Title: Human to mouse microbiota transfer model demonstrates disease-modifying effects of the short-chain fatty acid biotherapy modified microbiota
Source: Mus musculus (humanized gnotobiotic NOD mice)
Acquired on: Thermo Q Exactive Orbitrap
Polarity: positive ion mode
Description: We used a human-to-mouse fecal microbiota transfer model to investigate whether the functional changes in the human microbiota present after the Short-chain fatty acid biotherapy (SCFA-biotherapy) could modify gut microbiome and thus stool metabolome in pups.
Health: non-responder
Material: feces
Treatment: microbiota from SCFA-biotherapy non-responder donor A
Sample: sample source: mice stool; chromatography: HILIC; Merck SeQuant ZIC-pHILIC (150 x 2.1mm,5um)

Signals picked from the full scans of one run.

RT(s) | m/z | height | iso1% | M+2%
571 | 314.122 | 6.2e6 | - | -
572 | 166.073 | 2.5e7 | 7 | -
572 | 292.140 | 5.9e6 | - | -
573 | 114.066 | 6.7e6 | - | -
574 | 281.150 | 8.2e6 | 18 | -
578 | 141.066 | 2.2e7 | 8 | -
579 | 144.102 | 3.6e7 | 8 | -
579 | 206.103 | 2.1e7 | 10 | -
581 | 256.082 | 2.5e7 | 15 | -
581 | 200.104 | 1.3e7 | - | -
581 | 258.134 | 8.4e6 | - | -
582 | 270.134 | 7.5e6 | - | -
587 | 271.141 | 6.5e7 | 12 | -
587 | 174.077 | 1.5e7 | 11 | -
587 | 190.108 | 1.3e7 | - | -
588 | 174.113 | 1.3e7 | 11 | -
588 | 143.082 | 7.2e6 | - | -
588 | 154.098 | 5.3e6 | - | -
589 | 260.067 | 6.3e6 | 15 | -
590 | 280.140 | 1.6e7 | 11 | -
593 | 158.093 | 5.8e6 | - | -
594 | 166.087 | 1.2e8 | 11 | 1
594 | 120.081 | 3.3e7 | 10 | -
596 | 176.114 | 1.5e7 | - | -
596 | 186.088 | 1.5e7 | - | -
596 | 286.129 | 1.3e7 | - | -
597 | 287.124 | 1.4e7 | - | -
597 | 217.119 | 9.9e6 | 9 | -
597 | 277.117 | 6.7e6 | - | -
599 | 255.134 | 5.9e7 | 14 | -
600 | 237.124 | 2.4e7 | 14 | -
600 | 233.150 | 1.2e7 | 14 | -
601 | 267.134 | 2.5e7 | 15 | 7
602 | 209.012 | 7.0e6 | - | -
603 | 200.092 | 2.6e7 | 10 | -
603 | 226.039 | 8.4e6 | 8 | -
603 | 450.161 | 6.2e6 | 23 | -
603 | 245.113 | 5.3e6 | - | -
607 | 259.129 | 2.3e7 | 13 | -
607 | 112.051 | 2.1e7 | - | -
607 | 184.097 | 1.5e7 | 12 | -
607 | 334.093 | 8.1e6 | 24 | -
609 | 296.134 | 1.3e7 | - | -
609 | 281.112 | 5.8e6 | - | -
610 | 137.046 | 2.7e7 | 7 | -
614 | 228.098 | 1.9e7 | 9 | -
614 | 194.082 | 6.7e6 | - | -
615 | 275.197 | 3.5e7 | 14 | 3
616 | 112.051 | 4.6e7 | 6 | -
616 | 198.088 | 2.2e7 | 8 | -
616 | 226.108 | 1.1e7 | - | -
617 | 230.114 | 1.8e7 | - | -
617 | 196.097 | 1.4e7 | 12 | -
617 | 296.150 | 1.4e7 | - | -
618 | 223.072 | 9.2e6 | - | -
620 | 244.118 | 1.0e7 | - | -
621 | 174.022 | 3.0e7 | 8 | 6
621 | 255.146 | 7.4e6 | 10 | -
622 | 272.113 | 2.5e7 | - | -
623 | 299.124 | 2.0e7 | - | -
626 | 160.074 | 9.3e6 | - | -
627 | 140.071 | 2.7e7 | - | -
629 | 285.108 | 7.9e6 | 13 | -
629 | 260.161 | 6.7e6 | 12 | -
630 | 315.167 | 2.2e7 | 15 | -
630 | 398.204 | 5.5e6 | - | -
632 | 366.166 | 1.2e7 | 24 | -
632 | 322.140 | 5.6e6 | - | -
633 | 254.114 | 8.0e7 | 13 | -
633 | 132.102 | 7.6e7 | 7 | -
633 | 139.119 | 2.2e7 | - | -
633 | 342.139 | 1.9e7 | 15 | -
634 | 347.095 | 7.3e6 | - | -
636 | 186.077 | 5.9e7 | 10 | -
636 | 168.066 | 2.4e7 | 9 | -
636 | 228.051 | 1.1e7 | - | -
636 | 192.139 | 9.3e6 | - | -
637 | 262.129 | 1.0e7 | - | -
638 | 141.066 | 4.4e8 | 7 | -
638 | 123.055 | 8.3e7 | 7 | -
638 | 378.177 | 9.5e6 | - | -
638 | 268.118 | 8.1e6 | - | -
638 | 449.232 | 6.4e6 | 24 | -
639 | 261.095 | 2.1e7 | 11 | -
639 | 308.135 | 7.2e6 | - | -
639 | 339.155 | 5.5e6 | - | -
642 | 297.145 | 1.3e7 | 18 | -
643 | 162.076 | 6.3e6 | - | -
644 | 343.162 | 1.0e7 | - | -
644 | 186.113 | 6.7e6 | 17 | -
645 | 182.082 | 7.6e7 | 9 | -
645 | 144.066 | 8.0e6 | - | -
645 | 254.138 | 6.8e6 | - | -
648 | 437.096 | 1.5e7 | 29 | -
648 | 290.124 | 1.3e7 | - | -
649 | 190.050 | 3.2e7 | 12 | -
649 | 220.108 | 6.3e6 | - | -
649 | 208.061 | 6.6e8 | 11 | 1
649 | 162.055 | 1.3e8 | 10 | -
649 | 230.043 | 1.1e8 | 11 | 1
649 | 204.087 | 8.9e6 | 15 | -
649 | 252.025 | 6.8e6 | - | -
650 | 137.046 | 4.1e7 | - | -
650 | 291.070 | 1.0e7 | - | -
652 | 288.144 | 6.9e6 | - | -
653 | 130.086 | 5.2e7 | - | -
653 | 269.088 | 3.3e7 | - | -
653 | 274.140 | 3.0e7 | 13 | -
653 | 360.165 | 1.4e7 | - | -
654 | 301.090 | 1.3e7 | 13 | -
654 | 218.103 | 1.3e7 | - | -
654 | 152.057 | 1.2e7 | 8 | -
654 | 217.118 | 5.6e6 | - | -
655 | 268.104 | 9.2e6 | - | -
655 | 196.109 | 8.4e6 | 12 | -
656 | 250.129 | 7.0e6 | - | -
657 | 399.176 | 6.4e6 | - | -
658 | 307.140 | 4.3e7 | - | -
659 | 301.152 | 1.3e7 | 16 | -
661 | 198.077 | 1.8e7 | - | -
662 | 132.102 | 3.7e7 | 7 | -
662 | 139.119 | 1.2e7 | - | -
662 | 258.109 | 9.1e6 | 9 | -
662 | 216.087 | 8.5e6 | - | -
666 | 150.078 | 2.9e7 | 7 | -
666 | 174.124 | 1.2e7 | 8 | -
666 | 161.092 | 1.1e7 | 10 | -
666 | 236.092 | 1.1e7 | 15 | -
667 | 139.050 | 1.1e7 | - | -
669 | 173.093 | 1.3e7 | 12 | -
669 | 176.092 | 7.1e6 | - | -
670 | 184.072 | 1.9e7 | 8 | -
671 | 289.140 | 1.7e8 | 13 | -
671 | 311.122 | 7.3e7 | 15 | 2
671 | 202.108 | 5.4e6 | - | -
672 | 118.086 | 2.5e8 | 6 | -
672 | 219.134 | 8.7e6 | 10 | -
673 | 160.097 | 9.8e6 | 7 | -
673 | 128.071 | 5.8e6 | - | -
675 | 144.102 | 7.4e6 | - | -
677 | 160.061 | 1.1e7 | 8 | -
678 | 260.113 | 1.6e7 | 12 | -
678 | 154.050 | 1.4e7 | 9 | -
679 | 212.093 | 5.9e7 | 11 | -
680 | 170.082 | 5.1e7 | - | -
680 | 302.136 | 1.5e7 | - | -
680 | 277.090 | 1.5e7 | - | -
680 | 228.087 | 8.3e6 | - | -
681 | 150.059 | 3.7e7 | 6 | -
681 | 133.032 | 7.1e6 | - | -
684 | 261.181 | 1.5e7 | - | -
684 | 156.072 | 5.5e6 | - | -
685 | 157.061 | 5.4e7 | - | -
685 | 174.113 | 1.8e7 | 10 | -
689 | 236.150 | 1.6e7 | 10 | -
689 | 327.168 | 1.3e7 | - | -
689 | 111.044 | 7.5e6 | - | -
690 | 174.077 | 7.6e6 | - | -
690 | 276.144 | 5.8e6 | - | -
691 | 268.105 | 5.9e6 | - | -
694 | 188.092 | 2.3e7 | 11 | -
694 | 175.072 | 7.7e6 | - | -
695 | 218.129 | 7.6e6 | - | -
696 | 186.113 | 2.3e7 | 11 | 5
696 | 258.182 | 1.5e7 | 13 | -
696 | 205.098 | 8.1e6 | - | -
697 | 290.124 | 2.2e7 | 11 | -
697 | 187.108 | 1.4e7 | 9 | -
697 | 345.178 | 1.1e7 | 17 | -
698 | 204.135 | 1.2e7 | - | -
699 | 189.124 | 1.5e8 | 8 | 1
699 | 130.050 | 1.0e7 | - | -
699 | 200.104 | 9.2e6 | - | -
699 | 148.097 | 5.3e6 | - | -
700 | 162.113 | 2.0e7 | 8 | -
700 | 229.069 | 1.7e7 | 10 | -
700 | 222.098 | 6.3e6 | - | -
701 | 189.076 | 9.4e6 | 9 | -
702 | 251.103 | 6.5e6 | - | -
703 | 244.080 | 7.8e6 | 9 | -
704 | 260.125 | 6.3e6 | 12 | -
705 | 184.061 | 5.8e7 | - | -
705 | 288.108 | 2.1e7 | - | -
708 | 259.141 | 7.8e6 | - | -
709 | 330.116 | 9.0e6 | - | -
710 | 276.156 | 5.5e7 | 12 | -
710 | 341.207 | 8.3e6 | 19 | -
712 | 244.093 | 8.8e6 | 11 | -
712 | 288.204 | 8.2e6 | - | -
712 | 230.139 | 5.3e6 | - | -
714 | 206.103 | 8.0e6 | - | -
716 | 258.134 | 7.3e6 | - | -
716 | 310.150 | 6.3e6 | - | -
720 | 230.103 | 1.6e7 | 12 | -
720 | 198.088 | 6.3e6 | - | -
722 | 232.119 | 7.6e6 | 14 | -
723 | 242.103 | 2.1e7 | - | -
723 | 104.071 | 2.0e7 | 5 | -
723 | 175.108 | 6.5e6 | - | -
723 | 211.072 | 5.3e6 | 12 | -
727 | 330.155 | 1.1e7 | - | -
728 | 318.131 | 6.8e6 | 14 | -
728 | 168.066 | 5.5e6 | - | -
729 | 172.109 | 8.6e6 | - | -
729 | 303.119 | 7.3e6 | - | -
730 | 239.140 | 1.5e7 | - | -
730 | 278.124 | 1.5e7 | - | -
733 | 130.087 | 6.2e7 | 7 | -
734 | 296.099 | 1.4e7 | - | -
734 | 360.165 | 5.8e6 | - | -
734 | 246.109 | 5.6e6 | 12 | -
734 | 224.113 | 5.5e6 | - | -
735 | 406.102 | 7.4e6 | - | -
737 | 335.161 | 1.5e7 | 20 | -
737 | 275.124 | 6.7e6 | - | -
737 | 204.124 | 5.7e6 | - | -
738 | 190.108 | 9.0e6 | - | -
741 | 124.100 | 7.9e6 | - | -
742 | 118.086 | 4.0e7 | 6 | -
742 | 203.053 | 1.1e7 | - | -
744 | 314.085 | 4.6e7 | 12 | -
746 | 274.093 | 8.8e7 | 13 | 2
746 | 189.124 | 1.7e7 | 11 | -
746 | 202.071 | 8.6e6 | 11 | -
746 | 162.076 | 6.7e6 | - | -
749 | 218.114 | 3.4e7 | - | -
749 | 232.130 | 6.4e6 | - | -
750 | 182.093 | 1.8e7 | 10 | -
750 | 343.163 | 5.4e6 | - | -
750 | 258.134 | 1.4e7 | - | -
750 | 240.123 | 1.3e7 | - | -
750 | 180.102 | 1.3e7 | 13 | -
750 | 202.083 | 8.9e6 | 11 | -
750 | 216.124 | 5.5e6 | - | -
751 | 146.118 | 8.3e7 | 8 | -
752 | 230.114 | 6.3e7 | 10 | -
752 | 189.074 | 9.4e6 | - | -
753 | 270.097 | 2.1e7 | 16 | -
753 | 258.097 | 1.3e7 | 9 | -
754 | 327.117 | 8.1e7 | 13 | 2
754 | 294.119 | 1.8e7 | - | -
754 | 316.101 | 9.1e6 | 15 | -
754 | 302.136 | 5.5e6 | 13 | -
755 | 305.135 | 7.4e7 | 14 | 2
756 | 218.103 | 1.3e7 | 13 | -
758 | 162.113 | 5.1e7 | 8 | -
759 | 116.071 | 6.5e8 | - | -
759 | 196.097 | 1.7e7 | - | -
760 | 428.142 | 1.2e7 | - | -
761 | 117.074 | 3.8e7 | 8 | -
761 | 122.085 | 3.2e7 | - | -
761 | 273.145 | 8.5e6 | 15 | -
762 | 286.128 | 2.1e7 | 13 | -
762 | 178.108 | 6.8e6 | - | -
763 | 128.954 | 2.7e7 | - | -
763 | 361.172 | 1.9e7 | - | -
763 | 170.093 | 1.0e7 | 13 | -
764 | 220.118 | 1.5e7 | - | -
764 | 180.087 | 6.5e6 | - | -
765 | 254.103 | 3.6e7 | 13 | -
765 | 332.076 | 6.5e6 | - | -
766 | 190.144 | 1.7e7 | 10 | -
766 | 156.077 | 1.5e7 | 7 | -
766 | 158.093 | 1.5e7 | 8 | -
766 | 124.039 | 1.1e7 | 7 | -
767 | 272.113 | 3.7e7 | 13 | -
767 | 174.077 | 1.5e7 | 9 | -
768 | 256.082 | 5.2e7 | 12 | -
771 | 286.091 | 7.0e6 | - | -
772 | 264.108 | 1.0e7 | - | -
773 | 164.092 | 2.6e7 | 8 | -
773 | 199.083 | 6.5e6 | - | -
776 | 160.108 | 9.4e6 | - | -
776 | 160.155 | 8.6e6 | - | -
777 | 192.087 | 7.1e6 | - | -
778 | 160.134 | 1.4e9 | 8 | -
778 | 492.170 | 1.1e7 | 21 | -
778 | 206.103 | 9.8e6 | 12 | -
779 | 146.118 | 8.9e7 | 8 | -
779 | 277.090 | 1.3e7 | - | -
779 | 205.082 | 1.3e7 | 8 | -
779 | 160.147 | 9.9e6 | - | -
779 | 218.139 | 6.6e6 | 14 | -
780 | 204.087 | 1.1e7 | - | -
781 | 134.081 | 2.1e7 | 7 | 15
781 | 290.136 | 9.4e6 | - | -
784 | 182.082 | 3.2e7 | 10 | -
785 | 146.082 | 2.6e7 | 7 | -
789 | 276.120 | 3.3e7 | - | -
789 | 281.150 | 8.3e6 | 26 | -
791 | 175.108 | 1.0e7 | - | -
791 | 166.054 | 8.6e6 | - | -
793 | 320.146 | 1.0e7 | - | -
799 | 176.092 | 6.7e7 | 7 | -
799 | 315.155 | 1.1e7 | - | -
799 | 258.110 | 6.9e6 | 11 | -
800 | 234.098 | 9.0e6 | 10 | -
800 | 246.109 | 7.0e6 | - | -
801 | 337.137 | 9.2e6 | 20 | -
803 | 248.113 | 1.2e7 | 8 | -
803 | 319.100 | 8.7e6 | - | -
803 | 347.095 | 7.8e6 | - | -
803 | 262.140 | 6.0e6 | - | -
804 | 428.142 | 7.4e6 | 20 | -
807 | 259.129 | 1.2e7 | - | -
807 | 326.145 | 5.7e6 | - | -
809 | 240.087 | 4.3e7 | 12 | -
810 | 443.274 | 7.3e6 | - | -
811 | 260.124 | 2.4e7 | 11 | -
811 | 286.140 | 1.3e7 | 15 | -
812 | 228.098 | 5.3e6 | 10 | -
813 | 442.271 | 2.3e7 | - | -
814 | 258.098 | 2.4e7 | 11 | -
814 | 364.148 | 1.7e7 | 17 | -
816 | 342.166 | 2.9e7 | 19 | -
816 | 277.139 | 1.4e7 | 13 | -
817 | 365.182 | 5.3e7 | 19 | 3
817 | 104.071 | 9.5e6 | - | -
817 | 239.140 | 8.6e6 | 11 | -
818 | 303.119 | 7.1e6 | 14 | -
818 | 118.086 | 7.0e6 | - | -
821 | 266.124 | 2.2e7 | - | -
821 | 162.077 | 1.0e7 | - | -
822 | 283.141 | 2.7e7 | 13 | -
822 | 378.177 | 5.4e6 | - | -
823 | 168.077 | 1.9e7 | - | -
824 | 130.087 | 6.3e6 | - | -
826 | 140.035 | 7.7e6 | 8 | -
827 | 214.072 | 7.1e6 | 13 | -
827 | 332.133 | 5.7e6 | 19 | -
829 | 226.071 | 6.7e6 | - | -
831 | 241.130 | 6.4e6 | 10 | -
832 | 148.097 | 6.1e6 | 8 | -
836 | 192.087 | 5.6e6 | - | -
837 | 272.125 | 6.8e7 | 12 | -
837 | 306.119 | 2.2e7 | 12 | -
838 | 250.129 | 2.5e7 | 12 | -
838 | 417.199 | 6.5e6 | 17 | -
838 | 232.119 | 6.0e6 | - | -
840 | 258.134 | 7.1e6 | - | -
842 | 285.145 | 1.6e7 | 13 | -
844 | 192.066 | 9.3e6 | 14 | -
847 | 224.113 | 1.3e7 | 10 | -
848 | 236.113 | 1.1e7 | 12 | -
848 | 238.072 | 7.8e6 | - | -
853 | 176.092 | 9.7e6 | 11 | -
854 | 288.108 | 8.1e7 | 13 | 2
854 | 291.156 | 2.6e7 | 12 | -
854 | 273.145 | 1.1e7 | 14 | -
854 | 297.145 | 6.1e6 | - | -
855 | 146.082 | 8.9e6 | - | -
860 | 198.044 | 1.6e7 | 7 | 6
860 | 308.154 | 5.4e6 | - | -
861 | 276.144 | 5.7e7 | 12 | 5
861 | 269.150 | 9.6e6 | 19 | -
862 | 273.108 | 5.5e6 | - | -
863 | 239.140 | 2.3e7 | 14 | -
863 | 342.140 | 7.1e6 | - | -
864 | 307.150 | 3.8e7 | - | -
864 | 226.072 | 6.6e6 | 10 | -
864 | 132.066 | 4.7e7 | 6 | -
864 | 301.151 | 1.4e7 | 12 | 7
864 | 190.072 | 7.8e6 | 8 | -
865 | 205.082 | 8.3e6 | - | -
868 | 203.140 | 2.1e7 | 10 | -
869 | 252.108 | 4.1e7 | - | -
869 | 358.161 | 5.7e6 | 19 | -
870 | 120.066 | 1.4e7 | - | -
872 | 446.152 | 1.5e7 | 20 | -
873 | 217.130 | 1.8e7 | 7 | -
874 | 156.077 | 7.3e7 | - | -
875 | 203.053 | 2.0e7 | 8 | -
875 | 253.119 | 6.0e6 | 21 | -
877 | 132.077 | 1.1e7 | 8 | -
878 | 316.150 | 6.1e6 | - | -
879 | 302.135 | 1.8e7 | 14 | -
879 | 292.139 | 5.8e6 | - | -
881 | 225.124 | 4.1e7 | 13 | 2
882 | 204.098 | 8.7e6 | - | -
882 | 129.066 | 8.4e6 | - | -
883 | 229.130 | 4.7e7 | 9 | 1
883 | 189.124 | 2.3e7 | 8 | -
884 | 266.124 | 5.5e7 | 12 | 2
884 | 229.119 | 3.6e7 | - | -
884 | 175.072 | 1.4e7 | - | -
884 | 134.081 | 1.2e7 | - | -
886 | 90.055 | 1.7e7 | 5 | -
886 | 273.156 | 9.0e6 | - | -
886 | 278.124 | 7.6e6 | 10 | -
888 | 410.166 | 6.3e6 | - | -
892 | 417.199 | 1.4e7 | - | -
893 | 148.061 | 1.1e8 | 6 | 1
893 | 348.129 | 2.5e7 | 17 | -
893 | 256.118 | 6.2e6 | - | -
894 | 299.161 | 2.9e7 | 16 | -
894 | 306.119 | 2.3e7 | 15 | -
894 | 301.138 | 1.2e7 | - | -
894 | 227.140 | 7.9e6 | - | -
898 | 290.136 | 5.6e6 | 16 | -
899 | 276.119 | 2.6e7 | 12 | -
